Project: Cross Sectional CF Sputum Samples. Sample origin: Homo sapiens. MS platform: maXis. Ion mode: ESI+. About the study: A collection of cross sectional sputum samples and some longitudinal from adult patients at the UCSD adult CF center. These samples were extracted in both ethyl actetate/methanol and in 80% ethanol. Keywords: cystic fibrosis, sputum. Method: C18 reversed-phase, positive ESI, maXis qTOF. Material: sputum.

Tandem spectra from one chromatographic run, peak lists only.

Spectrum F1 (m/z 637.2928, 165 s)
341.1749 999
297.1127 471
213.1139 296
244.1179 224
342.1794 155
58.9966 153
324.1540 139
86.1063 135
635.2795 135
110.0550 133
186.1096 131
451.9721 130
508.2513 128
286.0758 124

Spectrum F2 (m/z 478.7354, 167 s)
466.2743 999
213.1140 702
110.0546 562
463.1969 348
268.1308 337
467.2758 255
254.1532 250
167.0792 196
310.1681 163
266.1069 159
129.0518 156
224.1051 153
464.1999 125
252.0983 112

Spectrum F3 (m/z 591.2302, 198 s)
148.0487 999
340.1439 565
385.1229 497
359.1114 472
130.0344 456
276.1100 399
583.2387 358
363.1404 336
228.1275 333
577.2365 325
559.2382 322
86.0789 317
455.1740 309
409.1694 306

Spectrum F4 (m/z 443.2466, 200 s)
229.1452 999
187.0943 684
130.0530 246
188.1000 237
341.1830 211
311.1301 192
154.0347 187
278.0659 180
328.0739 178
201.0459 170
136.0582 166
217.0710 163
183.1649 161
69.0543 154

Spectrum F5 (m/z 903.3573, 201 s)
699.2423 999
455.1718 864
584.2151 489
700.2464 449
340.1441 395
798.3082 361
770.3193 321
473.1920 292
312.1500 272
360.1007 263
681.2385 222
360.1350 195
245.0682 179
456.1767 177

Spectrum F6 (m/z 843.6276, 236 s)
843.6276 999
720.7958 305
713.8425 220
766.1259 212
835.8102 212
245.0844 207
598.2659 191
126.0440 185
132.9714 182
229.1497 180
574.8731 180
607.1970 169
803.0122 169
601.1527 163

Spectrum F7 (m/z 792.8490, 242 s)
229.1450 999
230.1467 323
699.2299 213
775.8131 199
188.0537 165
577.2355 160
431.3764 158
741.3439 158
228.2569 156
780.2997 153
438.6738 151
50.0567 149
222.1026 149
390.6945 146

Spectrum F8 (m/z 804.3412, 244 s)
229.1446 999
230.1481 312
798.3141 175
760.5191 103
585.2150 89
266.1985 86
481.7258 86
229.1108 84
455.1728 84
632.1918 84
204.0719 80
261.1466 80
362.1282 77
462.5439 77

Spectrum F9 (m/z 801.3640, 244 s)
229.1453 999
699.2401 191
799.3135 166
560.2342 121
559.2286 109
455.1709 102
188.0947 100
160.0589 95
159.0318 92
222.8708 90
388.1174 86
787.3733 86
74.9743 84
431.2188 84

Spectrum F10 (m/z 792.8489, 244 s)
229.1443 999
230.1478 202
455.1708 119
360.0980 109
584.2267 106
460.1656 104
559.2344 102
699.2468 97
459.1754 86
154.0694 79
211.2700 77
658.3008 73
300.0692 71
409.2064 71

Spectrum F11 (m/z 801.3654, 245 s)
229.1445 999
230.1788 129
247.0618 115
345.1496 115
186.0689 114
148.0634 109
531.3234 106
721.8750 106
798.3143 104
229.1719 103
770.9377 103
723.3339 98
181.8169 96
187.0682 96

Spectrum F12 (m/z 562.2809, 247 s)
562.2841 999
352.1412 290
419.2162 253
465.2319 193
154.0644 134
313.9807 121
354.8075 121
518.7424 119
331.1962 118
544.2686 118
361.1980 116
373.7312 112
129.0936 107
300.6892 106

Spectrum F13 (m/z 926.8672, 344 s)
923.0078 999
922.0026 615
924.0216 165
134.9896 154
676.9153 148
390.9932 143
867.8177 141
374.7194 139
199.1617 132
515.2438 130
421.2425 124
529.1853 122
478.9762 119
493.1055 117

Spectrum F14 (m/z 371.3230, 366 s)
268.2564 999
95.0659 158
231.1100 152
122.0539 150
121.0502 127
349.2201 118
203.7640 112
226.0486 112
149.0495 110
107.0656 108
229.0715 106
84.0321 102
103.0410 100
109.0954 100

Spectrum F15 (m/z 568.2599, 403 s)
481.2304 999
482.2281 299
124.9213 285
568.2638 278
463.2135 184
142.9331 182
216.9657 152
550.1879 152
243.1247 147
160.9404 145
379.2877 145
337.0721 140
437.1971 138
134.0029 135

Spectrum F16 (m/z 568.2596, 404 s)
481.2265 999
142.9349 349
482.2291 244
124.9240 212
463.2174 136
568.2612 131
512.1848 115
123.1040 113
117.0521 111
483.2427 111
337.0978 105
226.9314 103
387.2877 101
496.8829 101

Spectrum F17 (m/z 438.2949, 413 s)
266.2754 999
284.2883 371
267.2804 368
154.9981 113
285.2921 104
286.2944 89
140.0535 85
364.2589 83
438.2956 75
268.2804 64
198.0440 61
123.0664 60
147.0008 60
337.2729 57

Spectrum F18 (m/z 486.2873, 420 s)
313.2666 999
98.9681 180
315.2735 143
314.2701 111
85.0852 110
164.9168 110
242.2767 108
131.0913 107
99.1014 100
95.0668 94
112.1105 94
239.2281 91
140.0558 89
276.9533 89

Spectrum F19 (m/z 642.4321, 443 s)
364.2794 999
301.1351 654
365.1257 296
302.1394 217
365.2763 211
639.4048 193
133.0715 172
301.2031 150
216.0910 139
280.9843 137
89.0429 132
330.0647 132
255.0465 130
342.1533 130

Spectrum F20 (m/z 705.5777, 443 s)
364.2776 999
184.0629 671
365.2784 235
185.1128 125
372.8170 104
612.4056 104
363.2714 103
364.3494 100
499.1807 100
441.9651 96
185.0665 95
446.9818 95
215.7813 93
341.3191 92

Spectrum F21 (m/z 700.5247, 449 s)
184.0622 999
337.2656 251
338.2705 170
253.1258 146
336.1817 146
264.2588 144
381.0799 142
437.8286 140
105.0528 135
125.0882 131
393.3667 129
571.6409 125
338.9576 120
416.9364 118

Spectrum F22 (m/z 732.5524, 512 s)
184.0624 999
519.2515 123
666.4828 118
211.2006 100
688.3942 94
124.9839 90
52.9103 88
732.5471 88
461.1682 85
339.3059 84
226.0308 79
635.2694 79
260.2382 78
379.2780 78

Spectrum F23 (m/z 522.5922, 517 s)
522.5909 999
270.3088 252
366.3622 238
348.3581 200
369.3896 170
215.1335 160
269.2626 151
366.2100 148
98.8680 146
336.7619 146
389.2970 139
218.0652 132
267.2569 132
519.2529 130

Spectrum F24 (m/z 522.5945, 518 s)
522.5925 999
520.2687 165
293.1359 148
162.0443 131
242.8363 116
270.3105 112
179.1778 107
366.3571 105
466.0730 103
128.9376 101
346.2876 101
379.2738 97
144.9685 96
198.0913 94

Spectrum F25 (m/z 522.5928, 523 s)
522.5897 999
103.0411 180
230.0506 159
228.8822 137
348.1439 137
140.0606 121
184.8722 118
140.9136 114
520.2469 114
254.2339 112
323.7461 110
85.0798 104
142.9886 104
251.0808 104

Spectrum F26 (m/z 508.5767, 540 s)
508.5764 999
162.9700 323
167.0298 118
309.1435 116
257.2960 113
381.3286 104
261.0404 102
386.2669 100
139.0951 98
503.6542 98
158.1079 95
282.3020 93
282.2653 88
505.2884 88

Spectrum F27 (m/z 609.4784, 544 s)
327.2219 999
328.2227 293
553.3663 152
71.0045 143
320.2143 127
361.3074 123
184.9666 121
203.0948 109
209.0679 101
438.3822 101
586.0611 100
159.1069 98
292.1293 94
353.2886 92

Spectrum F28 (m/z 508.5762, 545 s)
508.5788 999
256.2633 267
150.9976 141
292.2722 126
179.1327 121
282.3122 119
167.0238 113
270.3042 113
195.0672 112
284.3434 112
341.1796 112
251.1815 108
314.1779 102
179.0954 97

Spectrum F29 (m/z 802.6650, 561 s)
184.0618 999
185.0619 150
745.4750 135
621.4777 115
146.9677 105
802.6687 96
746.4960 71
385.2697 69
124.9838 61
211.0300 59
418.7857 58
466.3092 55
382.1404 52
157.0946 51

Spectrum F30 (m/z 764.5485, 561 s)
184.0624 999
627.5324 207
628.5551 167
133.0906 157
124.9883 142
164.0046 142
705.4830 136
216.9111 128
109.0829 127
105.0529 125
148.0197 125
98.9688 123
163.0633 121
274.0758 115

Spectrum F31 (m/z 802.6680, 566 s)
184.0616 999
802.6718 166
185.0690 130
745.4753 130
747.4513 99
375.1083 91
386.6852 86
216.1232 82
120.0655 80
104.0912 77
151.9911 72
800.5957 72
291.1518 71
83.0670 69

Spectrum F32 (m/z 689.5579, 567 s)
184.0628 999
124.9918 101
242.9666 101
350.2352 96
304.2781 95
353.1543 95
67.0548 93
183.0493 93
151.0245 89
199.0664 89
687.4624 86
166.9323 84
186.0770 84
291.2162 84

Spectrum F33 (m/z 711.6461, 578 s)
367.3146 999
368.3117 367
709.4901 223
653.4451 157
367.3557 152
293.2724 148
184.0624 118
653.0742 116
131.0709 114
301.1135 114
182.8826 111
380.3086 109
368.3550 107
607.4277 107

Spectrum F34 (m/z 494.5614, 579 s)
494.5655 999
145.0906 101
124.9215 100
477.1852 95
265.8189 92
451.5068 92
54.0168 89
470.2711 88
240.2718 85
478.7759 84
479.5225 84
147.0802 82
111.0290 80
143.0027 80

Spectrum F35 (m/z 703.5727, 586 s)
184.0626 999
337.2661 226
364.2573 150
337.1010 139
186.0695 127
185.0687 92
703.5654 91
113.1170 70
142.0108 61
184.1215 61
191.1719 60
230.1260 59
511.4203 58
57.9777 56

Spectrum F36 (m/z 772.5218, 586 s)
184.0629 999
163.9950 430
729.4877 409
361.2859 339
120.9526 316
185.0672 316
186.0654 287
772.5267 264
631.5001 237
463.2270 203
758.5666 199
117.0844 192
387.2925 188
768.5008 170

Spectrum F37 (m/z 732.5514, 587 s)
184.0625 999
732.5490 162
337.1014 131
391.2782 119
127.1335 99
136.1193 92
149.0083 92
250.1398 92
730.4943 92
163.9979 90
172.0153 90
294.3151 90
695.4692 90
186.0690 89

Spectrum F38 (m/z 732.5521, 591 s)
184.0625 999
233.1700 218
272.0329 209
319.8769 181
124.9884 174
301.1964 174
169.0350 172
195.7899 160
211.0823 158
185.0664 156
82.9892 151
139.0882 151
251.1817 151
370.2653 151

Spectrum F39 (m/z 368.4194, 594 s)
368.4202 999
187.1035 148
226.0188 148
81.0175 129
336.0836 125
148.0778 123
190.0081 119
239.1239 117
204.9264 115
288.1271 114
279.0914 106
183.0950 102
235.0984 100
255.1512 100

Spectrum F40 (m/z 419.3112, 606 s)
149.0100 999
349.2687 128
314.1957 125
85.0816 123
232.0572 119
223.1261 114
296.1460 112
91.8637 110
219.0940 110
163.1346 108
298.1164 108
320.0688 101
338.1790 101
360.2241 101

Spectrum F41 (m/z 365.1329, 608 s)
162.0448 999
184.8752 999
225.0997 835
305.1949 746
128.9357 734
182.8857 696
124.0789 658
365.1311 658
258.1391 607
272.1317 582
198.8481 557
225.0788 557
82.9259 531
121.0809 531

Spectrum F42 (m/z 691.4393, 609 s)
691.4435 999
269.0953 428
251.0832 289
689.4958 256
270.0943 207
632.4398 201
233.0715 187
252.0806 174
206.8865 172
185.8955 161
631.4273 161
242.8336 154
549.4800 152
290.9317 150

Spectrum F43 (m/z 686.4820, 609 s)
269.0926 999
251.0842 902
308.1435 357
133.0694 285
205.0766 280
309.1478 263
124.0699 246
325.1585 222
233.1701 169
185.0616 166
514.3199 162
252.1027 159
365.2068 157
615.2138 157

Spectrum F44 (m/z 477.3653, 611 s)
256.2538 999
312.3187 339
298.3052 281
163.0026 274
102.0738 267
132.9738 267
228.2228 260
151.8589 238
270.3044 238
158.1406 231
172.0987 224
284.2865 220
158.9516 209
174.1758 209

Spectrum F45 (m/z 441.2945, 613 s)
441.2950 999
184.8830 226
297.1218 215
315.1505 155
144.0843 139
170.9921 130
148.0029 128
250.1681 124
270.2324 122
86.0399 118
214.1113 108
373.1628 106
189.0010 105
154.0151 101

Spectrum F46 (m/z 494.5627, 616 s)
494.5619 999
270.3043 153
479.5307 131
184.8765 120
195.0867 106
492.5415 105
202.9844 91
107.0472 85
171.1012 84
90.0471 83
242.2854 83
256.2894 81
267.2602 81
284.2864 80

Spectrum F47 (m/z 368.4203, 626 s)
368.4203 999
181.0455 65
215.1071 64
314.2975 64
162.1000 63
233.0452 62
149.1174 58
211.8249 56
271.1709 55
282.3020 53
82.9239 51
325.1028 51
184.8747 50
237.1021 49

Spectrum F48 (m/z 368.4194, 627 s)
368.4195 999
95.0660 104
99.0658 102
324.3149 84
159.0367 81
256.2710 80
216.1056 75
271.1612 75
366.1985 73
206.2176 71
246.1376 69
180.0865 67
286.1564 66
119.9870 65

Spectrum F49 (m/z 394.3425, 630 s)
394.3427 999
134.0805 238
257.0985 81
322.2473 62
132.9728 55
160.0287 53
222.1146 53
322.2848 52
90.9550 52
135.0832 52
154.1804 48
136.0904 47
106.0457 47
148.0706 47

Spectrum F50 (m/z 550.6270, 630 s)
550.6232 999
363.1678 450
497.2739 449
364.1646 177
420.2437 148
441.2245 136
419.2257 133
256.2513 128
286.9844 125
548.5806 122
307.0992 111
498.2789 102
190.0164 98
391.3552 98

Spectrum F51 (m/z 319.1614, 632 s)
319.1588 999
213.1069 352
279.1350 199
278.1321 173
148.0974 144
192.1023 144
219.1001 140
107.0432 135
236.0936 133
82.9241 131
260.1552 131
238.1048 122
266.1405 120
302.1255 120

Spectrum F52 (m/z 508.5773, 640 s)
508.5758 999
228.2200 213
256.2553 194
184.8758 149
182.8790 111
270.3042 111
254.2692 109
257.2514 109
282.3121 106
266.0719 102
156.9750 96
469.3320 93
218.9115 90
398.2396 90

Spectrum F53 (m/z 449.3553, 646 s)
228.2252 999
447.2971 907
200.1911 781
309.1627 705
428.8616 571
249.1032 562
121.0872 537
203.0920 537
447.3358 529
80.9263 487
132.9692 487
105.0651 462
133.0838 437
163.0659 437

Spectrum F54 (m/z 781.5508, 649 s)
184.0613 999
146.9666 370
575.4957 250
278.1394 243
598.4830 240
597.4833 206
242.8367 201
721.4771 201
522.5533 172
99.0620 170
99.8949 170
356.7052 170
186.1070 159
307.9828 159

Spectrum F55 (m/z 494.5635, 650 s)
494.5643 999
242.2776 47
268.2901 31
452.4726 25
270.3021 24
124.0721 23
85.0833 17
408.2381 17
492.9516 17
147.0081 17
307.1007 17
87.9575 16
365.1597 16
382.6502 16

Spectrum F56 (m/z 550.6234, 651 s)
550.6194 999
310.3060 199
256.2530 186
282.2691 136
298.2992 135
548.5799 132
209.0733 121
345.1044 114
270.2612 110
269.1414 106
426.2095 105
269.2164 103
216.9120 102
72.0066 100

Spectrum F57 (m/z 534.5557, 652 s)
282.2728 999
534.5557 481
299.2982 243
134.9905 133
256.2506 132
283.2755 131
284.2873 129
85.0814 124
492.5486 124
281.2834 108
146.9957 94
158.0027 94
274.8922 94
162.9844 92

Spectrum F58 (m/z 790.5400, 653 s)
722.5510 999
723.5555 412
184.0603 325
724.5466 192
722.6439 171
133.0928 152
125.0548 141
217.1324 133
244.8353 133
233.0633 129
417.8909 125
370.0083 122
124.0722 120
185.0609 118

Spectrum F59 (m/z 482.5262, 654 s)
480.5109 999
482.5226 667
256.2521 266
254.2753 259
258.2737 254
465.5173 195
218.9174 137
284.3266 132
464.5117 130
283.3118 124
195.0006 118
162.9924 113
453.3084 113
254.0569 110

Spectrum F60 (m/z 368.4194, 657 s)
368.4220 999
324.3231 144
213.0999 121
329.1517 112
171.1272 109
96.0689 104
101.0447 97
200.0860 91
189.1048 89
280.1219 89
126.9587 87
191.0839 87
223.1112 87
82.9276 86

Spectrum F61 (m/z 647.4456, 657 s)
647.4434 999
535.3120 133
81.0229 122
338.9288 119
515.2982 108
629.6152 105
591.3914 104
209.0680 100
213.0615 100
592.3828 100
163.0609 96
167.1044 96
181.0322 96
350.1534 96

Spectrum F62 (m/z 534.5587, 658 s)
282.2716 999
299.2977 418
534.5529 416
283.2784 289
256.2561 285
216.9166 156
281.2890 144
126.1178 140
166.0806 135
203.1402 133
103.9919 131
268.2914 131
532.5483 131
162.9847 129

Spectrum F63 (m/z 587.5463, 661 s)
587.5492 999
233.0168 94
365.1419 73
175.0322 69
184.8819 66
192.9462 66
219.9187 66
185.8737 64
527.1252 64
517.1818 63
391.3040 62
488.8156 62
318.1228 61
283.2952 59

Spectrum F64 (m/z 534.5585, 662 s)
282.2712 999
256.2650 274
284.2884 274
299.3002 241
534.5569 231
158.9542 206
281.2850 188
492.5424 166
283.2779 144
270.2978 124
235.0284 120
282.2021 120
184.8803 115
122.9650 113

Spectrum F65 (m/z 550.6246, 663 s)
550.6211 999
298.3012 180
548.5734 160
216.9181 153
256.2641 131
79.0379 127
90.9581 122
299.3027 122
87.9575 103
184.0649 100
549.0884 97
351.1290 95
109.0852 94
205.1059 94

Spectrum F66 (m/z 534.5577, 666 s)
282.2705 999
534.5555 756
281.2877 351
531.4824 252
299.2987 197
194.0715 179
152.1038 166
134.9887 159
256.2528 157
259.0687 153
148.9305 150
99.0658 146
233.1454 141
284.2906 139

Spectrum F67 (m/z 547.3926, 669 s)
184.8776 999
298.3409 924
243.1458 799
226.9494 608
545.5659 558
210.2109 541
111.0647 533
177.1004 533
231.0680 533
506.0891 533
282.3023 524
284.3368 524
124.0721 516
227.0812 508

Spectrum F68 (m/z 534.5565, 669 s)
282.2707 999
256.2542 261
534.5588 159
299.2957 135
283.2783 101
401.2009 93
282.8103 90
319.3331 86
296.8923 85
284.3301 84
179.2259 81
252.8828 78
520.6024 78
134.9884 73

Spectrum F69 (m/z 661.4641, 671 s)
661.4651 999
248.9934 180
658.4922 161
124.0747 126
503.1727 126
197.0755 122
200.9361 122
234.0237 122
310.8779 120
467.9077 120
210.1387 118
285.0981 118
311.0462 118
121.0128 117

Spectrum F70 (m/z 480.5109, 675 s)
480.5107 999
256.2508 225
228.2258 132
210.1473 118
90.9568 114
337.1028 114
135.1329 110
195.9650 104
162.0332 99
85.0431 98
107.9438 98
82.9246 93
258.2727 90
150.1169 89

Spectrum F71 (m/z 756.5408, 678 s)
184.0607 999
756.5391 516
320.1420 281
329.9468 181
321.1486 159
216.9155 151
170.1125 142
352.8941 142
151.1204 138
230.0062 136
171.9950 125
185.0513 123
382.8652 123
517.9433 123

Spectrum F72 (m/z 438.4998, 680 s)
438.4996 999
242.2751 122
176.0570 94
123.0887 91
95.0719 81
184.8724 80
90.9570 75
299.2195 72
355.3549 72
214.2446 70
395.3061 68
387.1589 67
226.9403 66
189.0122 63

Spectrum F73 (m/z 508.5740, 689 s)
508.5719 999
506.5172 307
470.3663 267
256.2592 251
226.9444 193
283.1579 193
216.1144 185
246.1095 182
300.9996 182
284.2897 172
120.9734 164
163.0025 164
176.0515 164
158.9566 161

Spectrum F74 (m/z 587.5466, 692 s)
587.5504 999
216.9131 243
134.9898 207
179.0610 144
390.9582 142
284.9137 133
233.0152 129
357.1444 129
165.0753 127
585.2729 127
89.0405 123
80.9280 119
283.2607 119
350.9538 119

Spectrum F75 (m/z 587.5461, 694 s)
587.5475 999
158.9490 220
216.9129 208
292.1803 165
131.0549 155
226.9404 147
134.9942 137
230.9167 137
149.1150 135
450.3038 135
208.8926 133
199.0804 130
470.9094 128
169.9847 122

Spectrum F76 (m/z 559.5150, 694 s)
559.5157 999
226.9412 204
218.9160 141
226.9761 134
162.9861 130
243.0811 129
90.9568 127
207.8881 127
283.3116 125
107.0224 123
147.0055 123
253.9332 116
405.3283 114
199.1280 113

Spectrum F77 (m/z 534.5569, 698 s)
282.2731 999
299.3049 415
284.2875 324
134.9911 275
534.5558 272
90.9588 270
256.2522 214
283.2765 204
226.9463 196
320.0509 174
414.0721 174
268.2881 172
282.0685 169
295.8893 167

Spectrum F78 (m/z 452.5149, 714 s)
452.5175 999
103.9998 186
176.0487 171
286.0620 163
361.0579 158
155.9528 146
200.9359 133
230.0805 133
186.0524 129
227.1917 120
229.2610 118
237.1817 114
292.9248 114
134.0027 110

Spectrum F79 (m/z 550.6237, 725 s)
550.6273 999
508.5463 223
254.2747 160
298.3418 146
548.5723 133
246.0690 106
313.3164 105
310.2947 95
162.9819 88
289.9522 88
233.0181 87
188.0101 85
217.9771 85
295.8872 85

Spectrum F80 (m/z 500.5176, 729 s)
500.5148 999
90.9612 309
226.9408 245
158.9485 221
91.9666 198
104.9878 160
162.9862 151
101.0767 146
134.9897 141
340.8163 137
132.9761 134
147.0056 132
195.9930 130
215.0549 130

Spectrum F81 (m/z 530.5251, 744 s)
530.5215 999
158.9472 314
134.9895 230
216.9161 223
208.8900 193
176.0546 173
107.9460 171
80.9335 168
295.2641 162
175.9488 155
152.9733 152
142.9245 150
147.9909 148
244.9074 139

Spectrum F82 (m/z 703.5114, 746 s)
703.5087 999
216.9136 280
184.0630 215
253.0609 160
591.3824 150
281.1245 135
206.0094 128
226.0010 128
134.9875 124
568.3104 123
254.0647 119
217.0742 114
575.9133 112
592.4315 112

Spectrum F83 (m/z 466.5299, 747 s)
466.5305 999
134.9896 136
176.0514 95
174.0340 82
191.0343 78
107.9542 72
463.4717 72
412.5078 70
294.8745 68
171.1037 67
290.0909 67
379.1462 67
90.9565 64
214.2464 64

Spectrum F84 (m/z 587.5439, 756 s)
587.5468 999
90.9564 211
255.0466 152
216.9088 148
339.1082 142
158.9495 137
216.9863 133
265.1357 133
226.9389 131
286.2204 131
323.9071 131
253.2306 119
162.0344 115
171.9788 113

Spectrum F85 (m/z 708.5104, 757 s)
607.3913 999
551.3239 973
663.4514 846
664.4531 555
495.2674 449
552.3287 325
216.9131 289
705.5190 268
608.3924 263
497.2743 196
553.3242 184
270.9616 172
283.2650 170
639.4799 163

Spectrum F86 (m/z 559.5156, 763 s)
559.5168 999
226.9389 278
216.9104 238
200.9418 199
557.4351 177
255.2243 173
158.9512 170
356.8475 168
316.0554 157
216.9950 138
557.5377 135
206.8862 131
236.9983 131
395.1672 127

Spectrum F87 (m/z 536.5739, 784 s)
282.2733 999
299.2989 814
534.5583 471
536.5685 409
216.9140 353
281.2845 336
184.8774 323
283.1678 323
256.2510 297
198.8532 287
158.9523 267
111.0981 250
304.2640 247
85.0834 228

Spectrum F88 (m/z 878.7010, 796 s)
184.0625 999
878.6942 165
748.4914 119
601.5280 118
814.5685 118
605.5460 117
599.4994 103
124.9929 97
226.9404 97
197.0772 95
600.5094 88
157.0823 85
93.0625 83
560.0378 78

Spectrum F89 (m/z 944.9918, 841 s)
944.9988 999
193.0701 515
673.7427 500
413.2547 437
535.9146 414
140.0509 406
857.8026 406
320.6802 351
663.7082 344
690.7399 344
752.7421 336
653.7083 328
517.0904 304
685.7460 281
